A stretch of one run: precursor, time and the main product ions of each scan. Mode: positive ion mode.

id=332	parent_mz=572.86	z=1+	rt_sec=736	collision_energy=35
554.86,"100"
459.12,"71"
478.99,"21"
553.92,"19"
572.89,"11"
458.11,"10"
555.90,"8"
437.01,"7"
476.82,"6"
475.82,"6"
552.97,"6"
477.94,"5"
541.08,"4"
537.09,"4"
496.62,"3"
345.09,"3"
552.18,"2"
563.37,"2"

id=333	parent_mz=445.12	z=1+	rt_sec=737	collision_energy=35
426.99,"100"
429.18,"64"
341.05,"15"
428.52,"14"
444.81,"9"
330.98,"8"
351.00,"7"
408.97,"3"
372.04,"3"
309.02,"2"

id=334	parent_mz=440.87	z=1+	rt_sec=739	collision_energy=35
422.84,"100"
159.05,"49"
423.94,"38"
348.02,"30"
346.95,"30"
424.99,"29"
440.87,"17"
305.12,"11"
327.05,"11"
393.95,"7"
405.90,"6"
160.01,"6"
399.95,"5"
368.01,"4"
395.22,"4"
384.16,"4"
351.07,"3"
397.41,"3"

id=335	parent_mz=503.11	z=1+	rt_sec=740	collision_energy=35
281.05,"100"
484.95,"34"
415.12,"30"
408.92,"17"
341.05,"12"
221.21,"10"
388.99,"8"
298.81,"8"
502.94,"6"
466.88,"5"
426.90,"4"
358.58,"3"
297.93,"3"
249.20,"3"
265.08,"2"

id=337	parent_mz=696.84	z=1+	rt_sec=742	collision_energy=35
560.87,"100"
678.95,"9"
583.03,"8"
602.88,"7"
678.04,"4"
582.01,"3"
696.68,"3"
602.15,"2"

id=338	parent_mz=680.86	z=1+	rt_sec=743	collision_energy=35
586.89,"100"
662.97,"14"
545.06,"11"
586.25,"11"
566.95,"10"
662.15,"7"
566.03,"6"
493.00,"6"
544.40,"4"
604.51,"3"
585.34,"3"
680.84,"3"
584.44,"3"
660.01,"2"

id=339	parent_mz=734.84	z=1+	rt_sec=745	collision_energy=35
716.88,"100"
333.02,"64"
734.85,"49"
640.99,"23"
716.24,"22"
620.96,"15"
599.10,"15"
620.21,"13"
640.32,"10"
598.24,"7"
698.05,"6"
715.59,"4"
584.84,"3"
424.91,"3"
638.86,"3"
657.84,"3"
658.96,"2"
681.84,"2"

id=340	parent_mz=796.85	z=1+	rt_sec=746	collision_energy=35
660.93,"100"
682.84,"87"
778.94,"35"
660.32,"31"
703.00,"21"
524.95,"21"
294.91,"15"
700.87,"13"
796.92,"12"
778.00,"7"
664.95,"5"
702.26,"4"
681.30,"3"
760.98,"3"
608.76,"3"

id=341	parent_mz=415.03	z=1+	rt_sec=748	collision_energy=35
327.01,"100"
344.83,"12"
396.93,"7"
300.96,"5"
399.11,"5"
321.04,"3"
344.18,"3"

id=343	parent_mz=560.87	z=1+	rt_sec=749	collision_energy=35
542.99,"100"
467.06,"81"
542.12,"56"
424.99,"41"
447.05,"33"
158.98,"29"
466.37,"21"
560.98,"19"
446.22,"19"
484.14,"16"
465.11,"12"
485.03,"9"
544.00,"7"
525.30,"7"
464.24,"6"
540.92,"5"
411.11,"5"
520.03,"4"

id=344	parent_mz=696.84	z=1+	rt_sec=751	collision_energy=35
561.11,"100"
560.49,"14"
583.06,"9"
678.84,"7"
602.92,"6"
678.00,"4"
602.28,"2"
696.86,"2"
581.93,"2"

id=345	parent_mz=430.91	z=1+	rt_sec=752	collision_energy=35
342.12,"100"
158.97,"72"
343.12,"54"
341.11,"39"
337.11,"18"
320.83,"18"
412.87,"16"
294.91,"12"
359.84,"11"
318.94,"10"
358.75,"9"
316.88,"7"
411.93,"6"
336.43,"5"
208.94,"5"
360.72,"4"
431.05,"2"

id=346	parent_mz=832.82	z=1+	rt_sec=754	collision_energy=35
696.74,"100"
738.87,"30"
718.68,"20"
424.93,"16"
814.91,"14"
814.06,"12"
430.99,"9"
561.11,"8"
717.68,"7"
738.02,"5"
832.88,"3"
736.73,"3"
560.47,"3"

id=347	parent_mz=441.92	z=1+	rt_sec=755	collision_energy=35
422.85,"100"
423.84,"56"
424.89,"52"
159.01,"42"
347.97,"30"
346.98,"24"
441.98,"8"
327.01,"7"
364.42,"6"
405.47,"5"
403.82,"4"
327.99,"4"
306.12,"3"
421.15,"3"
345.36,"3"
352.08,"3"
397.04,"3"
387.77,"2"

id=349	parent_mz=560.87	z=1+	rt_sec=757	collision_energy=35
542.91,"100"
467.00,"65"
424.93,"35"
447.09,"35"
542.00,"35"
158.80,"22"
560.84,"21"
466.09,"17"
446.17,"14"
424.08,"9"
484.80,"7"
543.94,"7"
533.20,"6"
541.01,"5"
522.93,"5"
524.73,"5"
552.43,"3"
464.53,"3"

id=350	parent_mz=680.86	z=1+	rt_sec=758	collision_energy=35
586.99,"100"
545.04,"22"
662.83,"18"
586.23,"12"
565.92,"8"
567.02,"8"
680.86,"6"
603.97,"5"
492.90,"5"
604.85,"5"
584.76,"4"
543.98,"3"
661.95,"2"
660.93,"2"
660.02,"2"
543.00,"2"

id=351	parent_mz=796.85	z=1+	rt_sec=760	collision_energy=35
660.85,"100"
682.86,"71"
778.67,"52"
660.11,"18"
524.99,"17"
294.87,"16"
700.83,"15"
703.07,"14"
664.74,"9"
720.60,"7"
760.80,"7"
702.16,"7"
682.04,"6"
796.96,"4"
699.77,"3"
762.48,"3"
779.70,"3"
777.26,"2"

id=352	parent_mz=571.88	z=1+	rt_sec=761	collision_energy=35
554.91,"100"
458.97,"70"
478.84,"27"
554.09,"20"
458.33,"18"
436.98,"8"
556.03,"8"
477.85,"5"
496.75,"4"
436.20,"3"
475.81,"3"
553.12,"3"
457.21,"3"
476.70,"2"
440.68,"2"

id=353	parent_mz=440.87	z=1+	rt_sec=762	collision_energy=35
423.05,"100"
423.97,"56"
159.05,"51"
424.88,"46"
346.95,"32"
347.98,"25"
422.29,"20"
326.94,"14"
305.07,"10"
345.82,"9"
441.01,"9"
327.99,"7"
405.11,"7"
420.99,"7"
400.88,"6"
348.95,"5"
305.93,"5"
403.97,"4"

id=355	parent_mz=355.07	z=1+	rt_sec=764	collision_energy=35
267.03,"100"
284.93,"16"
339.23,"3"
269.11,"2"

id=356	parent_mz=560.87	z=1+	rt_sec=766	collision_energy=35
466.96,"100"
542.91,"70"
425.01,"47"
541.94,"46"
447.07,"42"
158.92,"21"
446.14,"12"
560.88,"10"
543.80,"9"
465.02,"8"
524.69,"5"
423.88,"4"
484.18,"4"
516.49,"4"
536.56,"4"
484.90,"4"
519.96,"3"
339.19,"3"

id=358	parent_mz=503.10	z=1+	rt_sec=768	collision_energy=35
281.12,"100"
415.16,"36"
484.78,"30"
341.14,"14"
408.99,"14"
221.14,"7"
502.74,"5"
298.90,"4"
298.26,"4"
467.00,"4"
265.10,"3"
388.60,"3"
485.95,"3"
425.91,"2"

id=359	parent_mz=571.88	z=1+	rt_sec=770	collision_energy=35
554.87,"100"
459.13,"63"
458.39,"24"
478.98,"19"
552.98,"8"
555.86,"7"
437.10,"7"
477.84,"5"
436.18,"4"
496.94,"3"
440.84,"3"
476.69,"2"

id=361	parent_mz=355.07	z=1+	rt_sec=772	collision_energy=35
267.07,"100"
284.89,"17"
339.20,"4"

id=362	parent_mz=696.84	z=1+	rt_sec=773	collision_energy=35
560.95,"100"
678.88,"7"
582.97,"7"
602.82,"7"
581.89,"2"
677.84,"2"

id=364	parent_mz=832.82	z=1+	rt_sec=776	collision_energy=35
696.90,"100"
696.22,"24"
739.09,"22"
560.98,"16"
424.87,"16"
814.81,"14"
719.03,"14"
738.34,"9"
431.13,"8"
718.15,"8"
813.98,"7"
832.68,"4"
717.31,"3"
756.72,"3"
737.00,"2"

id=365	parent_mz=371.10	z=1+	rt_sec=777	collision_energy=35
355.09,"100"
353.00,"11"
282.11,"4"
146.90,"3"
283.14,"2"
276.97,"2"

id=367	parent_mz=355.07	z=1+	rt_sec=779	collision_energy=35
266.99,"100"
285.03,"16"
339.16,"5"
336.91,"2"

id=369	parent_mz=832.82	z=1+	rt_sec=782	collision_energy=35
696.84,"100"
738.92,"23"
718.99,"19"
560.88,"13"
424.92,"12"
814.83,"12"
431.04,"10"
738.25,"7"
718.04,"7"
813.73,"5"

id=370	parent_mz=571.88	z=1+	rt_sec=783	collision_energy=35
554.89,"100"
458.95,"75"
478.97,"16"
555.98,"8"
458.04,"6"
478.23,"6"
437.10,"6"
571.86,"5"
553.00,"5"
496.83,"4"
436.43,"4"
457.05,"3"
476.84,"3"

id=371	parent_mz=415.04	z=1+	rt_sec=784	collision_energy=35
326.97,"100"
344.83,"12"
300.90,"10"
396.88,"8"
321.00,"3"
399.35,"3"

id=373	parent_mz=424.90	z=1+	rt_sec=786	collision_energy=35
158.89,"100"
330.88,"25"
406.94,"21"
406.08,"9"
310.86,"6"
424.92,"5"

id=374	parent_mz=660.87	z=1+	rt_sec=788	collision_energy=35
546.88,"100"
642.85,"74"
566.87,"72"
641.77,"67"
545.99,"44"
565.99,"30"
564.86,"28"
528.79,"27"
525.01,"22"
564.09,"14"
524.06,"14"
660.48,"14"
661.14,"11"
624.35,"9"
584.45,"9"
640.15,"7"
644.00,"5"
563.16,"5"

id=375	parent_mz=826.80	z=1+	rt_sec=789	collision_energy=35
690.84,"100"
732.93,"28"
712.84,"21"
808.83,"19"
711.85,"17"
689.71,"15"
708.39,"8"
707.44,"6"
560.90,"5"
544.94,"5"
807.89,"4"
731.82,"4"
596.87,"3"
730.58,"3"
709.18,"3"
709.80,"3"

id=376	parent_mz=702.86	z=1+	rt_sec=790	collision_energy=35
684.91,"100"
589.01,"60"
431.04,"37"
567.02,"36"
295.00,"36"
684.23,"34"
609.05,"29"
588.22,"16"
566.21,"15"
702.87,"12"
608.31,"8"
571.05,"8"
606.79,"6"
666.87,"6"
606.01,"4"
686.51,"4"
667.48,"3"
626.77,"3"

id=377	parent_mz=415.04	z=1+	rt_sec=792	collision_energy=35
326.98,"100"
301.04,"12"
344.78,"11"
396.92,"9"
399.12,"6"
321.06,"4"

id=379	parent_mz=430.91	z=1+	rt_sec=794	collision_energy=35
342.09,"100"
158.96,"92"
343.08,"55"
341.06,"38"
337.06,"23"
294.90,"18"
320.88,"17"
359.48,"16"
412.92,"15"
318.99,"13"
317.04,"8"
360.56,"7"
411.93,"7"
358.47,"5"
208.91,"5"
430.99,"4"
320.22,"4"
334.93,"3"

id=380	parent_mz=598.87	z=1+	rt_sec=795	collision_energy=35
580.96,"100"
484.92,"67"
581.91,"37"
580.17,"33"
504.95,"32"
598.94,"27"
462.94,"20"
483.93,"17"
563.15,"13"
504.00,"11"
552.76,"8"
578.98,"8"
554.79,"7"
560.85,"7"
522.14,"7"
578.30,"7"
462.14,"6"
411.21,"5"

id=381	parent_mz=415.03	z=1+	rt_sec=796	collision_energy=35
327.05,"100"
344.79,"13"
301.03,"12"
397.04,"8"
399.22,"5"
321.08,"3"

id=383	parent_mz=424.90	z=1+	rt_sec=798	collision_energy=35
158.99,"100"
331.00,"27"
407.03,"14"
406.11,"13"
310.94,"7"
425.00,"4"
329.76,"3"
383.84,"3"
309.84,"3"
348.65,"2"

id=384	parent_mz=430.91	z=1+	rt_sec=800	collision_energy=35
342.13,"100"
158.89,"88"
343.11,"50"
341.05,"36"
337.04,"24"
320.87,"16"
295.02,"15"
412.95,"13"
318.99,"12"
316.94,"10"
359.80,"8"
358.87,"8"
412.05,"7"
208.91,"5"
360.84,"4"
294.25,"4"
430.98,"4"
336.13,"3"

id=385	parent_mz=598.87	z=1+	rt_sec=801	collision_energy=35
580.80,"100"
485.12,"55"
581.89,"42"
579.76,"29"
598.93,"22"
484.02,"19"
505.19,"18"
552.72,"17"
590.20,"16"
562.98,"13"
504.53,"13"
463.12,"12"
503.04,"11"
541.01,"10"
462.49,"10"
483.38,"9"
501.58,"7"
562.36,"6"

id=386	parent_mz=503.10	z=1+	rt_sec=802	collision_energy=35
281.14,"100"
484.82,"33"
415.14,"31"
341.18,"13"
408.97,"12"
221.08,"9"
502.77,"8"
298.52,"7"
388.94,"7"
466.82,"4"
265.11,"4"
485.84,"3"
494.33,"3"
326.98,"3"
158.83,"3"
493.47,"2"
426.88,"2"
414.53,"2"

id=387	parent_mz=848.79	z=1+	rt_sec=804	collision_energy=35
734.83,"100"
733.68,"60"
830.87,"54"
712.85,"53"
829.87,"47"
576.80,"29"
754.93,"24"
711.86,"18"
431.02,"17"
752.78,"13"
754.15,"12"
848.91,"11"
772.58,"9"
812.92,"9"
831.80,"6"
763.89,"5"
816.95,"4"
801.79,"4"

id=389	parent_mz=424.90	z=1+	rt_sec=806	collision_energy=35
158.86,"100"
330.97,"23"
406.90,"17"
405.83,"10"
330.30,"7"
311.00,"4"
424.72,"4"
310.31,"3"

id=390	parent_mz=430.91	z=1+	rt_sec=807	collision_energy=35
342.03,"100"
158.98,"84"
343.02,"57"
341.06,"37"
320.89,"21"
294.96,"16"
412.91,"16"
337.07,"15"
316.97,"11"
359.79,"11"
318.91,"9"
336.45,"7"
358.90,"6"
411.91,"5"
360.80,"5"
209.00,"4"
334.84,"4"
315.91,"3"

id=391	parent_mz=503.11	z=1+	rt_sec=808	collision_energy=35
281.19,"100"
415.19,"32"
484.84,"29"
341.19,"13"
389.04,"8"
408.91,"8"
298.86,"8"
221.15,"6"
466.60,"3"
409.89,"3"
265.06,"3"
485.81,"3"
482.84,"3"
326.95,"2"
483.94,"2"

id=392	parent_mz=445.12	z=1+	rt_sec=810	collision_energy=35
426.96,"100"
429.15,"77"
341.12,"17"
428.28,"13"
351.02,"11"
330.86,"9"
308.98,"7"
408.88,"6"
445.15,"5"
159.14,"3"
424.96,"2"
316.82,"2"
358.90,"2"

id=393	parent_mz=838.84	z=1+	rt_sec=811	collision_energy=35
724.85,"100"
703.00,"95"
820.87,"67"
723.87,"51"
430.85,"44"
566.98,"40"
702.04,"34"
744.83,"33"
743.99,"22"
819.92,"20"
742.43,"18"
838.86,"16"
566.19,"16"
802.80,"15"
545.08,"14"
700.95,"11"
705.88,"9"
802.06,"8"

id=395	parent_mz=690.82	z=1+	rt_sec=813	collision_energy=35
596.95,"100"
672.89,"33"
577.01,"23"
576.02,"20"
555.08,"14"
672.10,"11"
614.69,"9"
594.34,"8"
613.95,"8"
572.36,"7"
596.16,"6"
671.24,"6"
678.57,"6"
593.41,"5"
690.78,"5"
673.84,"4"
554.36,"3"
681.27,"3"

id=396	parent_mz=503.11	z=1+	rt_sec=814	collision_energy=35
281.03,"100"
484.92,"34"
415.15,"28"
341.04,"17"
409.02,"9"
221.12,"8"
298.82,"7"
388.95,"7"
502.86,"4"
297.85,"4"
466.71,"4"
486.03,"2"
158.92,"2"

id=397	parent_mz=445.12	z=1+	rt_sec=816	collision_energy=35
429.09,"100"
426.83,"88"
341.18,"25"
331.10,"13"
427.92,"9"
350.98,"9"
309.07,"6"
436.36,"5"
387.46,"4"
158.89,"3"
358.62,"3"
409.17,"3"
424.85,"2"
417.77,"2"

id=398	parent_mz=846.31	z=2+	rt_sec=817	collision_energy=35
731.82,"100"
828.03,"54"
828.94,"33"
709.85,"33"
751.79,"32"
827.34,"20"
752.82,"19"
749.77,"15"
829.85,"15"
710.94,"12"
770.81,"10"
810.89,"8"
732.95,"8"
574.04,"7"
713.74,"6"
720.61,"6"
782.59,"4"
430.96,"4"

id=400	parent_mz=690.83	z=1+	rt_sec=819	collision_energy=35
596.87,"100"
672.85,"42"
576.96,"39"
554.91,"32"
596.21,"22"
575.84,"21"
671.94,"20"
691.02,"10"
614.56,"7"
554.17,"6"
670.45,"6"
645.22,"6"
660.48,"5"
594.95,"5"
502.83,"5"
593.89,"5"
666.64,"5"
653.94,"4"

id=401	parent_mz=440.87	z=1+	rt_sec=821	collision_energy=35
423.92,"100"
423.03,"91"
158.94,"67"
425.03,"45"
327.80,"22"
347.92,"22"
327.02,"15"
433.35,"14"
347.03,"14"
305.90,"12"
441.02,"10"
304.94,"8"
432.18,"7"
373.35,"7"
325.88,"6"
349.03,"6"
434.05,"6"
365.26,"6"

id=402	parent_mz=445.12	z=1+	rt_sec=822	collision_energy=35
429.10,"100"
426.90,"93"
341.15,"22"
331.07,"13"
351.04,"10"
444.85,"9"
308.96,"8"
427.88,"7"
159.02,"5"
387.45,"4"
372.17,"4"
425.02,"3"
351.88,"3"
417.01,"2"
410.15,"2"
392.99,"2"

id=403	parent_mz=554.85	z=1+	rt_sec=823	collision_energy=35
537.02,"100"
460.95,"90"
535.96,"46"
441.10,"41"
460.05,"21"
534.39,"20"
478.37,"19"
419.04,"18"
440.33,"18"
555.01,"9"
518.81,"8"
422.67,"7"
545.41,"7"
458.13,"7"
479.20,"6"
468.43,"6"
439.24,"6"
473.33,"6"

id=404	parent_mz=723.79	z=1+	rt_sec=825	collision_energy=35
609.95,"100"
608.91,"90"
705.00,"69"
705.88,"63"
431.05,"45"
586.99,"41"
629.90,"36"
628.82,"33"
588.04,"23"
706.73,"19"
723.93,"12"
693.45,"11"
687.23,"11"
627.25,"11"
671.76,"11"
711.67,"10"
608.26,"10"
626.41,"9"

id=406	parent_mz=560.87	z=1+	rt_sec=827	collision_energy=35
542.79,"100"
466.96,"81"
541.78,"64"
447.02,"52"
446.41,"35"
424.96,"35"
159.04,"23"
466.20,"19"
560.83,"14"
517.07,"10"
423.96,"8"
543.71,"7"
551.59,"7"
545.41,"7"
464.94,"6"
552.43,"6"
524.30,"5"
524.98,"5"

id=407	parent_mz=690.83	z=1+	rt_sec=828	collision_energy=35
597.00,"100"
672.65,"41"
576.93,"32"
554.97,"29"
575.71,"22"
671.78,"17"
614.52,"12"
553.83,"11"
594.83,"10"
673.54,"10"
691.14,"8"
572.33,"7"
596.24,"6"
613.65,"6"
670.06,"6"
573.56,"5"
593.63,"4"
668.04,"4"

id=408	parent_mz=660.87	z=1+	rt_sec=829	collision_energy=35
546.84,"100"
642.94,"93"
566.87,"81"
641.99,"58"
566.00,"24"
643.90,"22"
524.76,"22"
660.68,"21"
528.49,"16"
545.76,"15"
564.93,"15"
624.21,"14"
529.16,"14"
574.87,"11"
650.54,"10"
634.85,"9"
616.22,"8"
625.14,"7"

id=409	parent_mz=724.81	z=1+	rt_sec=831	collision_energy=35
610.94,"100"
609.83,"77"
706.73,"75"
630.92,"47"
713.17,"42"
588.99,"41"
431.02,"38"
710.52,"35"
705.81,"33"
588.07,"24"
627.78,"17"
680.18,"14"
707.67,"13"
724.85,"12"
606.61,"9"
430.19,"9"
694.65,"8"
628.76,"8"

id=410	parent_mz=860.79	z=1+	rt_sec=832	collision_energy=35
745.74,"100"
842.91,"80"
746.87,"65"
841.95,"54"
724.82,"31"
836.70,"26"
844.06,"26"
723.55,"23"
832.56,"15"
763.71,"12"
766.91,"10"
430.87,"10"
765.96,"9"
829.05,"8"
742.51,"7"
860.70,"6"
588.93,"6"
764.79,"6"

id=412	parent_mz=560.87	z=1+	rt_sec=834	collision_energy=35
542.94,"100"
541.94,"73"
466.98,"70"
447.00,"70"
425.09,"55"
466.12,"24"
158.88,"24"
445.97,"18"
424.33,"17"
551.39,"16"
464.66,"12"
560.97,"11"
544.08,"10"
530.56,"8"
531.46,"7"
503.60,"7"
512.06,"7"
538.71,"7"

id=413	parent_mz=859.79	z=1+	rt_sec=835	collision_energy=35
745.80,"100"
841.88,"77"
745.03,"73"
840.75,"46"
842.80,"35"
722.87,"33"
764.88,"31"
723.87,"29"
765.81,"25"
844.80,"21"
763.57,"14"
431.05,"10"
839.56,"10"
802.99,"9"
819.87,"7"
828.63,"7"
750.02,"7"
813.15,"7"

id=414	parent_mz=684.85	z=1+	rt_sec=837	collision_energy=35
590.93,"100"
570.99,"100"
666.43,"49"
667.05,"48"
570.14,"32"
412.94,"27"
590.28,"26"
548.89,"23"
665.49,"21"
588.85,"20"
673.70,"16"
429.17,"13"
341.01,"13"
664.34,"13"
667.91,"13"
648.84,"11"
674.98,"10"
606.90,"9"

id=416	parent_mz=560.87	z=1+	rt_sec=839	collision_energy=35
466.90,"100"
542.90,"89"
446.98,"67"
424.98,"48"
541.92,"43"
446.23,"33"
158.97,"25"
549.90,"17"
551.65,"16"
560.84,"15"
466.21,"14"
424.30,"13"
530.80,"8"
484.32,"8"
503.36,"8"
543.76,"8"
540.48,"7"
538.78,"7"

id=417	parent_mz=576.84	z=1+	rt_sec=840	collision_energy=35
513.02,"100"
559.15,"37"
558.29,"25"
482.97,"23"
463.04,"21"
461.93,"19"
567.65,"15"
231.17,"10"
517.81,"9"
504.23,"9"
482.04,"9"
479.90,"8"
566.55,"8"
440.95,"8"
557.46,"8"
355.16,"7"
519.35,"7"
304.22,"7"

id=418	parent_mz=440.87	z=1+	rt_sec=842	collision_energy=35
423.98,"100"
422.88,"97"
159.02,"64"
425.12,"24"
327.87,"22"
432.53,"20"
327.05,"17"
347.83,"16"
441.22,"15"
346.85,"14"
399.68,"13"
433.36,"13"
305.01,"11"
398.20,"7"
420.86,"6"
396.29,"6"
397.14,"5"
411.41,"5"

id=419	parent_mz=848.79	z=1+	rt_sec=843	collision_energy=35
734.85,"100"
830.86,"74"
733.98,"62"
833.21,"56"
829.99,"55"
826.92,"43"
712.89,"36"
711.99,"35"
430.98,"30"
576.91,"26"
818.26,"24"
754.87,"19"
828.11,"17"
733.33,"15"
834.02,"13"
839.06,"13"
753.05,"12"
791.15,"11"

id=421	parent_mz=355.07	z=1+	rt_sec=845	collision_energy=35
267.05,"100"
284.91,"17"
339.01,"4"

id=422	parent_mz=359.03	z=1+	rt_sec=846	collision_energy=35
341.01,"100"
270.04,"25"
269.09,"18"
271.02,"9"
358.74,"9"
350.41,"8"
268.14,"8"
329.77,"7"
327.08,"6"
287.98,"5"
341.95,"4"
342.94,"4"
337.80,"3"
287.13,"3"
351.34,"2"
338.54,"2"

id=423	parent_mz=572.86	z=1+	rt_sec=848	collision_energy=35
458.95,"100"
554.98,"76"
554.19,"35"
478.91,"22"
562.88,"16"
457.90,"15"
515.49,"13"
437.02,"11"
564.09,"11"
436.42,"10"
555.98,"10"
572.67,"10"
476.90,"10"
553.05,"8"
345.17,"5"
527.76,"5"
552.02,"4"
557.39,"4"

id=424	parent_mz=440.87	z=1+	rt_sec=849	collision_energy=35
423.91,"100"
422.99,"95"
159.03,"47"
327.26,"36"
424.91,"35"
432.93,"27"
431.94,"22"
348.04,"16"
347.21,"14"
328.04,"14"
411.92,"13"
397.93,"12"
397.00,"10"
406.11,"8"
440.87,"8"
345.53,"7"
420.82,"6"
427.47,"6"

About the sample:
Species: Homo sapiens
MS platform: Thermo LTQ XL
Material: sweat
Method: gel loaded with 2ug_Protein
Fraction: gel slice I
Treatment: exercise on treadmill
Run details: chromatography: Reversed phase; Easy-Spray PepMap 50µm x 150µm, 100Å, 2µm
Study: The in-gel proteomic characterization of exercise-induced sweat - (part III)
